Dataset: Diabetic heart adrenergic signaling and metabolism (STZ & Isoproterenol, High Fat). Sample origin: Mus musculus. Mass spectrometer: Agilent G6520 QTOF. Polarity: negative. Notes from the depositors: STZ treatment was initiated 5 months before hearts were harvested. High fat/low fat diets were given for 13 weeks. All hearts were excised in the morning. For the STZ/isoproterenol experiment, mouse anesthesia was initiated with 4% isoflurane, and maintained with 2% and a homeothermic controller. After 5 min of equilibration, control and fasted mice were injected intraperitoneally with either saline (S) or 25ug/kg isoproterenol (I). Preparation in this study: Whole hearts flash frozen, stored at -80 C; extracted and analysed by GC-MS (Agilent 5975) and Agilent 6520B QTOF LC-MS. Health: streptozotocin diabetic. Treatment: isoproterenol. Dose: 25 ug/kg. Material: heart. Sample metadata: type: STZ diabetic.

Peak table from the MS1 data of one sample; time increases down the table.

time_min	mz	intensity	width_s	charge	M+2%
19.48	364.994	2.8e3	7	-	-
19.48	290.933	2.0e3	8	-	-
19.48	351.045	1.4e3	6	-	-
19.48	214.962	1.0e3	10	-	-
19.48	305.039	8.3e2	17	-	-
19.48	152.992	8.2e2	8	-	-
19.48	252.948	8.1e2	8	-	-
19.50	192.982	4.1e3	12	-	-
19.50	386.921	3.6e3	8	-	-
19.50	404.928	3.3e3	11	-	-
19.50	272.877	1.2e3	15	-	-
19.50	463.260	8.4e2	27	-	-
19.50	388.922	8.0e2	6	-	-
19.51	437.050	1.8e3	7	-	-
19.51	391.561	1.8e3	14	-	-
19.51	822.086	1.5e3	17	-	-
19.51	447.263	1.1e3	44	-	-
19.51	482.907	8.7e2	7	-	-
19.53	264.030	9.0e2	11	-	-
19.53	294.962	8.9e2	8	-	-
19.53	312.904	8.0e2	6	-	-
19.55	139.008	1.8e3	6	-	-
19.55	431.025	1.4e3	11	-	-
19.55	156.937	9.2e2	15	-	-
19.55	264.033	8.8e2	8	-	-
19.56	194.903	1.9e3	20	-	-
19.56	111.005	1.6e3	8	-	-
19.56	256.230	9.2e2	24	-	-
19.58	173.003	3.5e3	6	-	-
19.58	129.017	1.5e3	9	-	-
19.58	336.992	8.6e2	5	-	-
19.60	270.958	1.4e3	9	-	-
19.60	198.992	1.4e3	13	-	-
19.60	231.008	1.1e3	10	-	-
19.60	160.958	7.9e2	22	-	-
19.61	481.033	1.8e3	8	-	-
19.61	316.970	1.6e3	12	-	-
19.61	489.030	1.5e3	6	-	-
19.61	511.012	7.8e2	6	-	-
19.63	230.010	3.2e3	9	-	-
19.63	286.956	2.3e3	10	-	-
19.63	174.954	1.3e3	10	-	-
19.63	116.951	1.1e3	12	-	-
19.63	156.940	9.3e2	41	-	-
19.63	307.068	9.2e2	5	-	-
19.63	302.932	7.9e2	7	-	-
19.65	196.898	1.1e3	15	-	-
19.66	206.062	3.0e3	11	-	-
19.68	309.093	4.2e3	10	-	-
19.68	134.043	3.1e3	12	-	-
19.70	275.015	1.5e3	9	-	-
19.70	272.875	1.2e3	14	-	-
19.70	168.985	1.0e3	17	-	-
19.70	449.279	9.2e2	35	-	-
19.71	110.982	2.0e3	5	-	-
19.71	314.956	1.6e3	14	-	-
19.71	266.081	1.5e3	9	-	-
19.71	959.952	8.9e2	72	-	-
19.71	274.877	8.2e2	19	-	-
19.71	486.062	7.9e2	7	-	-
19.73	266.933	3.3e3	8	-	-
19.73	564.038	1.9e3	7	1	-
19.73	134.910	1.8e3	10	-	-
19.73	272.878	1.4e3	21	-	-
19.73	480.056	1.3e3	4	-	-
19.73	435.056	1.2e3	29	-	-
19.73	686.108	9.7e2	9	-	-
19.73	552.083	9.3e2	8	-	-
19.75	664.102	3.9e3	10	1	-
19.75	174.943	1.4e3	6	-	-
19.75	188.957	1.4e3	6	-	-
19.75	112.934	7.9e2	6	-	-
19.76	118.939	4.2e3	9	-	-
19.76	252.908	3.5e3	6	-	-
19.78	324.938	2.6e3	10	-	-
19.78	400.995	1.1e3	9	-	-
19.78	449.281	9.4e2	46	-	-
19.80	731.076	1.7e3	8	1	-
19.80	513.032	1.6e3	12	-	-
19.80	478.976	1.5e3	10	1	-
19.80	420.983	8.1e2	7	-	-
19.81	396.855	9.5e2	43	-	-
19.81	636.110	8.8e2	12	-	-
19.81	203.045	8.3e2	7	-	-
19.83	236.016	3.2e3	10	-	-
19.83	386.023	1.8e3	19	-	-
19.83	478.970	1.1e3	8	1	-
19.83	306.561	9.9e2	12	-	-
19.85	272.082	4.0e3	10	1	-
19.85	661.116	1.6e3	6	-	-
19.85	247.040	1.5e3	15	-	-
19.85	345.003	1.2e3	10	-	-
19.85	612.345	1.0e3	9	-	-
19.86	258.914	3.6e3	150	-	-
19.86	655.093	3.1e3	13	1	-
19.86	504.066	1.5e3	10	-	-
19.86	197.953	8.7e2	17	-	-
19.86	447.265	7.9e2	34	-	-
19.88	198.949	3.6e3	18	-	-
19.88	671.066	3.1e3	11	1	18
